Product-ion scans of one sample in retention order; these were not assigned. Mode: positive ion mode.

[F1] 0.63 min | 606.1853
362.0967: 100%, 435.1286: 57%, 272.0654: 49%, 353.0934: 35%, 263.0591: 26%
281.0696: 26%, 200.0422: 25%, 191.0400: 23%, 264.0686: 21%, 321.0563: 18%
363.0957: 16%, 365.1024: 16%, 381.0827: 11%, 255.0593: 11%, 600.0322: 10%
204.0454: 10%, 242.0552: 9%, 279.0385: 8%, 273.0667: 7%, 182.0308: 7%
303.0781: 7%, 332.0836: 7%, 345.0951: 7%, 261.0313: 6%, 251.0595: 6%
80.0478: 6%, 173.0314: 6%, 130.0566: 5%, 399.1091: 5%, 423.0758: 5%
379.1032: 5%, 192.0481: 5%, 603.1848: 5%, 297.0450: 5%, 436.1237: 5%
427.0796: 5%

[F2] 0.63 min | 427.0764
279.0388: 100%, 261.0271: 65%, 185.0125: 22%, 177.0054: 20%, 189.0067: 18%
170.9954: 17%, 201.0056: 16%, 219.0199: 15%, 203.0225: 10%, 194.9941: 10%
280.0439: 9%, 159.0087: 8%, 153.0063: 8%, 191.0343: 8%, 146.0217: 7%
207.0099: 7%, 243.0188: 7%, 215.0181: 6%, 138.0599: 6%, 328.2247: 6%
195.0199: 6%, 362.0941: 6%, 196.0221: 5%, 240.0229: 5%, 325.0420: 5%
272.0589: 5%, 303.0510: 5%, 98.9744: 5%, 161.0315: 5%, 297.0596: 5%
184.9590: 5%, 197.0387: 5%, 200.0554: 5%, 264.0577: 5%, 172.0003: 5%
140.9862: 5%

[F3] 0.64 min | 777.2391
362.0960: 100%, 435.1236: 88%, 433.0218: 17%, 353.0973: 14%, 272.0655: 13%
436.1255: 12%, 264.0688: 10%, 397.0476: 9%, 344.0901: 6%, 276.9967: 5%
345.0985: 5%, 363.0930: 4%, 163.0683: 4%, 295.0134: 4%, 354.1102: 4%
337.0127: 4%, 333.0496: 4%, 619.1147: 3%, 533.6728: 3%, 275.9923: 3%
435.0168: 3%, 606.1772: 3%, 291.0406: 3%, 151.0384: 3%, 281.0721: 3%
398.0379: 3%, 147.0717: 3%, 329.0230: 3%, 415.0406: 3%, 438.0393: 3%
366.1114: 3%, 211.0148: 2%, 380.0321: 2%, 679.1372: 2%, 347.0816: 2%
404.1047: 2%

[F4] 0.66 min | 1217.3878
362.0979: 100%, 533.1542: 74%, 533.6531: 46%, 365.1057: 14%, 534.1578: 13%
325.1158: 13%, 363.1020: 11%, 876.3025: 7%, 704.7060: 6%, 360.1548: 5%
343.1227: 5%, 435.1296: 4%, 534.6722: 4%, 163.0577: 4%, 366.1321: 4%
704.2038: 3%, 702.2285: 3%, 349.0652: 3%, 381.0708: 3%, 350.1492: 3%
877.3061: 2%, 368.1516: 2%

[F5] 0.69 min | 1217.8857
362.0964: 100%, 533.1544: 73%, 533.6588: 51%, 365.1101: 18%, 704.2188: 15%
534.1457: 15%, 876.2963: 10%, 535.6467: 7%, 325.1159: 7%, 534.6616: 6%
366.1140: 5%, 877.3091: 5%, 321.0460: 4%, 360.1457: 4%, 394.0770: 4%
381.1006: 4%, 702.2289: 4%, 364.0946: 4%, 387.1169: 4%, 512.5438: 4%
714.1960: 3%, 536.1834: 3%, 205.0905: 3%, 707.2209: 3%, 730.2503: 3%
537.1656: 3%, 622.1313: 3%, 704.2975: 3%, 844.1692: 3%, 326.1208: 3%
706.2083: 3%, 513.1971: 3%, 508.6617: 3%, 650.5204: 3%, 881.2031: 3%
389.0511: 3%

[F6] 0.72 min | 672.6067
362.0968: 100%, 272.0637: 48%, 353.0934: 32%, 281.0715: 24%, 191.0410: 24%
321.0443: 18%, 263.0585: 15%, 279.0397: 13%, 365.1042: 11%, 200.0398: 10%
182.0304: 10%, 622.0319: 9%, 483.1003: 8%, 344.0815: 7%, 381.0694: 7%
363.0548: 6%, 322.0541: 6%, 332.0929: 5%, 250.0644: 5%, 363.1057: 5%
248.9171: 5%, 302.0956: 4%, 501.1126: 4%, 212.0396: 4%, 261.0303: 4%
91.0397: 4%, 230.1278: 4%, 428.0976: 4%, 399.9824: 4%, 474.0839: 4%
170.0519: 4%, 183.0361: 4%, 239.0459: 3%, 333.0605: 3%, 349.0750: 3%
277.0023: 3%

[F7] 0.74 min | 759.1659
483.1058: 100%, 321.0511: 73%, 279.0383: 68%, 603.1473: 61%, 417.0461: 41%
435.0601: 29%, 365.0987: 20%, 261.0280: 19%, 604.1436: 18%, 484.1040: 15%
419.0455: 15%, 418.0533: 12%, 393.0713: 12%, 280.0463: 10%, 437.0544: 8%
543.1099: 8%, 362.0963: 8%, 406.0250: 7%, 366.1113: 7%, 293.0366: 7%
474.0984: 7%, 271.0263: 7%, 323.0096: 7%, 367.1524: 7%, 134.9969: 6%
237.0255: 6%, 439.0672: 6%, 306.0143: 6%, 319.0216: 6%, 408.0266: 6%
436.0586: 6%, 441.0878: 6%, 527.6109: 6%, 511.0893: 5%, 721.9428: 5%
297.0446: 5%

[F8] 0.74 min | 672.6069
362.0986: 100%, 272.0653: 58%, 353.0912: 48%, 281.0700: 27%, 191.0382: 19%
263.0591: 19%, 200.0454: 18%, 483.1033: 13%, 182.0314: 13%, 381.0676: 12%
363.0989: 12%, 251.0592: 12%, 261.0295: 11%, 344.0754: 10%, 321.0496: 10%
622.0268: 10%, 282.0823: 9%, 332.0904: 9%, 365.1081: 9%, 182.0617: 8%
225.0487: 7%, 227.0457: 6%, 254.0537: 6%, 179.0349: 6%, 279.0463: 6%
364.0673: 6%, 161.0279: 5%, 280.0327: 5%, 397.9964: 5%, 399.9985: 5%
284.0768: 5%, 331.0109: 4%, 198.0172: 4%, 348.0114: 4%, 435.1412: 4%
320.0507: 4%

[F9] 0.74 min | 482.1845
140.0678: 100%, 261.0250: 22%, 243.0532: 13%, 246.0170: 10%, 240.0266: 9%
210.0400: 9%, 197.9917: 9%, 238.9838: 9%, 253.0245: 9%, 225.0311: 8%
264.0692: 8%, 141.0711: 8%, 289.0493: 8%, 229.9874: 8%, 287.0294: 8%
281.0369: 7%, 307.0537: 7%, 191.0353: 7%, 465.2277: 7%, 203.0188: 7%
435.0793: 7%, 187.9870: 6%, 283.0359: 6%, 223.9843: 6%, 381.0410: 6%
177.1575: 6%, 215.0027: 6%, 224.9857: 6%, 229.0290: 6%, 365.1042: 5%

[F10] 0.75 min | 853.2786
511.1633: 100%, 365.1089: 17%, 512.1606: 16%, 204.0840: 15%, 366.1405: 13%
508.1517: 9%, 513.1696: 8%, 513.0701: 5%, 435.1284: 5%, 212.0511: 5%
432.0751: 5%, 604.4579: 5%, 454.1489: 4%, 309.1097: 4%, 578.1555: 4%
168.0637: 4%, 622.0428: 3%, 705.9921: 3%, 504.0751: 3%, 375.0966: 3%
138.0540: 3%, 367.1455: 3%, 641.0951: 3%, 440.5227: 3%, 441.1783: 3%
625.1064: 3%, 168.0852: 3%, 391.1106: 3%, 431.9402: 3%, 543.5312: 3%
381.0646: 3%, 675.2163: 3%, 715.9697: 3%, 321.0609: 3%

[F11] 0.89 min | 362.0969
279.0388: 100%, 191.0367: 79%, 261.0295: 69%, 105.0337: 58%, 176.0316: 55%
281.0712: 51%, 219.0143: 44%, 305.0872: 41%, 201.0124: 40%, 203.0519: 39%
231.0225: 36%, 163.0782: 36%, 237.0401: 36%, 167.0291: 34%, 195.0206: 33%
137.0206: 33%, 291.0404: 33%, 179.0250: 32%, 263.0565: 32%, 164.0181: 31%
245.0537: 31%, 189.0049: 30%, 160.0018: 30%, 218.0089: 26%, 173.0278: 25%
347.0828: 25%, 167.0022: 24%, 159.0446: 23%, 243.9412: 23%, 321.0600: 23%
283.0679: 22%, 127.0426: 22%, 195.0416: 22%, 165.0826: 22%, 146.0179: 22%
124.9861: 21%

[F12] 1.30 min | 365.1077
365.1062: 100%, 305.0792: 12%, 347.0970: 10%, 108.9964: 7%, 185.0418: 6%
152.0180: 6%, 337.2028: 6%, 303.1761: 5%, 321.1287: 5%, 295.9153: 5%
98.0610: 5%, 221.1147: 4%

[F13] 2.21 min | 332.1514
149.0600: 100%, 105.0324: 24%, 151.0393: 7%, 194.9478: 7%, 106.0397: 7%
150.0627: 7%, 299.1960: 6%, 183.0254: 6%, 226.9373: 6%, 287.1356: 5%
148.1170: 5%, 248.0006: 5%, 150.0860: 5%, 296.8456: 5%

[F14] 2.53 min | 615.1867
337.1042: 100%, 301.0737: 12%, 338.1080: 12%, 279.0908: 5%, 319.8427: 3%
422.8986: 3%, 371.0691: 3%, 250.0336: 3%, 467.0071: 3%, 423.9807: 3%
415.9306: 2%, 285.0626: 2%, 539.0032: 2%, 242.0411: 2%, 310.9768: 2%
497.8680: 2%, 405.4087: 2%, 339.1163: 2%, 515.1241: 2%, 547.9404: 2%
355.9578: 2%, 449.8822: 2%, 389.8935: 2%, 407.9768: 2%, 417.0441: 2%

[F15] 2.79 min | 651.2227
337.1044: 100%, 338.1061: 29%, 602.0283: 14%, 622.0168: 8%, 420.3458: 7%
426.5054: 7%, 287.9327: 6%, 419.3424: 6%, 105.0311: 6%, 561.9846: 6%
530.3480: 6%, 490.1331: 6%, 159.9778: 6%, 442.4556: 5%, 463.2180: 5%
527.8832: 5%, 500.8362: 5%, 564.7931: 5%, 431.9842: 5%, 499.4285: 5%
369.9924: 5%, 575.0038: 5%, 338.2140: 5%

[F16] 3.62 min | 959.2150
286.1756: 100%, 183.1498: 17%, 211.1422: 13%, 287.1755: 13%, 171.0735: 10%
385.2431: 8%, 858.3864: 8%, 489.5404: 7%, 912.1765: 6%, 884.9341: 6%
645.0092: 6%, 337.1108: 6%, 87.1030: 5%, 671.8292: 5%, 887.6913: 5%
765.6672: 5%, 784.2999: 5%, 171.1148: 5%, 735.0825: 5%, 768.0942: 5%
730.3603: 5%, 862.7559: 5%, 141.0649: 5%, 607.6479: 5%, 729.3317: 5%
711.9609: 4%, 859.3826: 4%, 911.4225: 4%, 868.0844: 4%, 615.9610: 4%
862.1185: 4%, 336.8932: 4%, 707.8383: 4%, 596.9942: 4%, 849.3795: 4%

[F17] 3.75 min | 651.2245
337.1054: 100%, 338.1056: 21%, 602.0272: 11%, 275.1220: 9%, 237.9516: 8%
200.9485: 8%, 192.8741: 7%, 286.1779: 7%, 239.0910: 6%, 424.9669: 6%
590.9688: 6%, 435.7136: 6%, 218.1089: 6%, 278.9562: 6%, 338.2005: 6%
354.9526: 6%, 322.1271: 6%, 306.9388: 6%, 555.0544: 5%, 263.0231: 5%
346.0574: 5%, 402.3578: 5%, 228.1011: 5%, 427.2143: 5%, 440.5178: 5%
133.0584: 5%, 354.8613: 5%, 442.9157: 5%, 349.8438: 5%, 403.1294: 5%
607.3663: 5%, 444.8564: 5%, 468.9678: 5%, 558.8124: 5%, 290.9055: 5%
393.0436: 5%

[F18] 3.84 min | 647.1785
333.0614: 100%, 337.1032: 68%, 334.0646: 40%, 335.0588: 22%, 338.1057: 11%
339.1055: 3%, 311.0833: 2%

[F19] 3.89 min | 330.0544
149.0582: 100%, 105.0350: 10%, 247.0858: 8%, 311.1849: 7%, 203.0206: 6%
84.9552: 6%, 171.0666: 6%, 274.8987: 6%, 173.0535: 6%, 254.0107: 6%
219.0246: 6%, 114.9671: 6%, 150.0628: 5%, 201.0752: 5%, 204.9999: 5%
216.0910: 5%, 158.0853: 5%, 248.0474: 5%, 179.0371: 5%, 242.1171: 5%
292.0329: 5%, 313.2024: 5%, 288.9635: 4%, 310.9259: 4%

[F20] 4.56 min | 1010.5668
205.1184: 100%, 325.1901: 99%, 509.3115: 92%, 396.2232: 91%, 572.3287: 81%
862.4807: 77%, 280.1661: 71%, 169.1332: 68%, 729.4047: 67%, 211.1433: 66%
197.1277: 60%, 622.3954: 55%, 298.1729: 47%, 566.3277: 47%, 397.2286: 47%
183.1465: 47%, 572.8291: 46%, 268.1636: 42%, 282.1820: 40%, 143.1198: 39%
252.1107: 38%, 933.5071: 36%, 426.2332: 34%, 448.2257: 34%, 511.3057: 33%
456.2747: 33%, 905.5739: 33%, 940.5582: 32%, 495.2976: 31%, 917.5125: 31%
934.5275: 31%, 711.3870: 30%, 735.4749: 30%, 514.2878: 30%, 281.1696: 29%
136.0746: 28%

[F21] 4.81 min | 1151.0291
226.1175: 100%, 410.2395: 66%, 211.1439: 65%, 367.2315: 43%, 584.3058: 43%
340.1653: 37%, 473.2393: 36%, 683.3724: 32%, 584.8063: 32%, 183.1474: 32%
245.1258: 32%, 465.2102: 31%, 244.1652: 31%, 261.1220: 30%, 578.3258: 30%
453.2499: 30%, 169.0983: 29%, 889.5450: 29%, 318.1456: 25%, 480.3145: 24%
217.1338: 23%, 677.3935: 23%, 115.0856: 23%, 344.1924: 23%, 198.1213: 21%
566.3344: 21%, 682.3610: 20%, 136.0747: 19%, 515.7745: 19%, 324.2307: 18%
621.8513: 18%, 682.8557: 17%, 445.2841: 17%, 550.2974: 17%, 699.3334: 17%
942.5041: 17%

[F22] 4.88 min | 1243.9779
226.1179: 100%, 410.2387: 100%, 453.2489: 85%, 1167.6031: 72%, 584.3076: 70%
183.1485: 70%, 318.1437: 68%, 776.4667: 65%, 367.2359: 64%, 889.5518: 63%
566.3245: 63%, 211.1442: 62%, 465.2126: 58%, 473.2398: 58%, 584.8072: 57%
268.1655: 57%, 340.1593: 56%, 282.1789: 51%, 578.2924: 47%, 198.1223: 45%
425.2435: 39%, 1168.6157: 39%, 437.2140: 38%, 683.3826: 35%, 682.3687: 34%
324.2288: 33%, 671.8989: 32%, 244.1673: 31%, 261.1250: 31%, 942.5023: 31%
671.3960: 31%, 169.0973: 30%, 924.4456: 30%, 1035.1526: 29%, 636.3036: 28%
245.1284: 27%

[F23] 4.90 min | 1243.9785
226.1174: 100%, 453.2448: 72%, 584.3102: 72%, 410.2404: 68%, 211.1416: 50%
465.2146: 48%, 340.1613: 47%, 318.1436: 46%, 682.3705: 46%, 776.4649: 44%
550.3095: 44%, 566.3375: 42%, 1167.6008: 41%, 621.8555: 41%, 268.1627: 40%
473.2361: 40%, 1168.5994: 39%, 367.2341: 38%, 889.5479: 38%, 437.2189: 34%
584.8076: 33%, 169.0961: 31%, 244.1643: 30%, 183.1498: 30%, 942.4983: 30%
578.3198: 29%, 261.1238: 28%, 684.3725: 28%, 282.1829: 26%, 480.3146: 25%
436.2560: 25%, 452.2135: 24%, 339.2411: 24%, 549.3352: 24%, 683.3669: 24%
964.7757: 23%

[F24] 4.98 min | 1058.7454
226.1177: 100%, 183.1473: 37%, 211.1419: 30%, 436.2553: 27%, 598.2988: 18%
507.2216: 17%, 197.1291: 16%, 110.0724: 15%, 946.5342: 15%, 624.3781: 15%
697.3749: 14%, 453.2570: 14%, 325.1829: 14%, 268.1323: 13%, 354.1769: 13%
323.1663: 12%, 452.2838: 11%, 198.1249: 11%, 408.2518: 11%, 388.1724: 11%
396.2232: 10%, 226.1537: 10%, 762.4407: 10%, 888.4745: 10%, 812.4409: 10%
511.2908: 10%, 101.0717: 9%, 212.1427: 9%, 862.4639: 9%, 309.1551: 9%
729.4228: 9%, 905.4786: 9%, 889.5157: 9%, 698.3623: 9%, 730.0844: 9%
487.2945: 9%

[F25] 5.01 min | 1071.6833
226.1173: 100%, 183.1485: 47%, 211.1431: 47%, 436.2528: 32%, 323.1718: 31%
640.3752: 30%, 511.2873: 23%, 198.1225: 23%, 1059.6384: 22%, 862.4853: 22%
327.1666: 21%, 624.3726: 20%, 354.1771: 20%, 598.3004: 20%, 640.8835: 20%
1060.6079: 19%, 753.4432: 17%, 440.2451: 15%, 507.2268: 15%, 697.3652: 15%
226.1541: 14%, 212.1494: 14%, 729.4029: 14%, 946.5327: 14%, 626.3808: 14%
426.2309: 14%, 408.2571: 14%, 230.1125: 14%, 470.2395: 13%, 893.4950: 13%
453.2498: 13%, 227.1204: 13%, 863.4799: 12%, 890.0236: 12%, 280.1646: 12%
309.1541: 12%

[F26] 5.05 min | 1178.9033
226.1182: 100%, 341.1809: 57%, 436.2523: 24%, 511.2871: 17%, 905.4915: 17%
183.1487: 17%, 323.1689: 16%, 211.1428: 16%, 1059.6216: 14%, 227.1164: 13%
339.1986: 12%, 422.2408: 11%, 598.2957: 10%, 257.1264: 9%, 327.1685: 9%
624.3666: 9%, 342.1819: 9%, 533.3101: 9%, 181.0974: 8%, 565.3225: 8%
906.4947: 8%, 198.1230: 8%, 834.5071: 8%, 640.3849: 7%, 788.4109: 7%
599.3019: 7%, 1060.6184: 7%, 129.1018: 7%, 440.2425: 7%, 721.4241: 7%
888.4810: 7%, 719.3926: 7%, 159.0892: 6%, 115.0852: 6%, 324.2276: 6%
474.2645: 6%

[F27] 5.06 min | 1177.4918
226.1180: 100%, 341.1811: 63%, 211.1430: 28%, 436.2558: 27%, 1059.6138: 19%
905.4869: 18%, 624.3679: 17%, 511.2854: 16%, 183.1495: 16%, 198.1212: 15%
323.1719: 14%, 227.1221: 14%, 440.2515: 13%, 598.3022: 12%, 115.0878: 11%
327.1648: 11%, 388.1657: 10%, 1060.6123: 10%, 342.1829: 10%, 697.3739: 9%
408.2634: 9%, 422.2435: 9%, 533.3055: 8%, 662.4268: 7%, 309.1592: 7%
719.3862: 7%, 412.2501: 7%, 946.5479: 7%, 641.3651: 7%, 888.4801: 7%
580.3342: 7%, 453.2501: 6%, 339.2025: 6%, 476.2934: 6%, 1173.7538: 6%
640.8753: 6%

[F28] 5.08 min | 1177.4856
226.1182: 100%, 341.1805: 60%, 436.2528: 31%, 1059.6145: 25%, 905.4854: 20%
624.3743: 20%, 211.1433: 19%, 227.1200: 18%, 323.1719: 18%, 342.1807: 17%
198.1246: 16%, 511.2868: 15%, 440.2533: 14%, 470.2433: 13%, 533.3104: 13%
598.3119: 13%, 719.3810: 11%, 641.3839: 11%, 183.1482: 11%, 887.4753: 11%
309.1525: 11%, 906.4798: 10%, 1130.6010: 10%, 640.3826: 9%, 310.1587: 8%
388.1689: 8%, 452.2824: 8%, 129.1037: 8%, 437.2676: 7%, 324.1731: 7%
408.2592: 7%, 327.1689: 7%, 697.3702: 7%, 340.1936: 7%, 1060.6249: 7%
698.3839: 6%

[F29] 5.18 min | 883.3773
226.1163: 100%, 211.1418: 67%, 323.1733: 41%, 183.1476: 39%, 198.1198: 25%
340.1663: 25%, 753.4385: 25%, 511.2861: 24%, 341.1848: 23%, 227.1242: 23%
217.1322: 21%, 226.1505: 20%, 120.0778: 20%, 115.0856: 20%, 245.1276: 20%
640.8866: 20%, 110.0728: 20%, 136.0742: 20%, 625.3666: 19%, 325.1870: 19%
566.3199: 19%, 268.1628: 19%, 233.1305: 18%, 507.2187: 17%, 697.3768: 17%
663.4106: 17%, 436.2581: 16%, 410.2373: 16%, 487.2646: 16%, 283.1829: 15%
197.1239: 14%, 212.1487: 14%, 184.1538: 14%, 324.2241: 14%, 205.1188: 14%
476.2727: 14%

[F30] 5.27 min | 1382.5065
1363.7283: 100%, 1364.7292: 62%, 566.3296: 49%, 410.2405: 46%, 226.1167: 45%
211.1436: 42%, 1284.6948: 38%, 736.3655: 37%, 453.2426: 36%, 268.1638: 35%
244.1644: 34%, 578.2960: 31%, 1168.6106: 30%, 367.2348: 30%, 584.3026: 25%
437.2188: 25%, 1167.6088: 25%, 465.2144: 24%, 961.4711: 24%, 480.3163: 23%
169.0990: 22%, 183.1473: 21%, 1365.7350: 21%, 677.3992: 21%, 460.2207: 20%
1285.7001: 20%, 473.2408: 19%, 282.1819: 19%, 671.3936: 19%, 1143.6119: 19%
550.3077: 18%, 788.4336: 18%, 975.5599: 17%, 340.1628: 16%, 1366.7485: 16%
889.5599: 15%

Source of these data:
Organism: Homo sapiens
MS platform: maXis
Study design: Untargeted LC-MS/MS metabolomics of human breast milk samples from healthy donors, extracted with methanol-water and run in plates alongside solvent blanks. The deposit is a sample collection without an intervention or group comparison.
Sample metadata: material: breast milk; clinical group: healthy; extract: methanol-water (4:1); method: positive ESI, C18 RP-UPLC, maXis Impact, 5 uL injection
Keywords: breast milk, GNPS, SEED CMI
Accession: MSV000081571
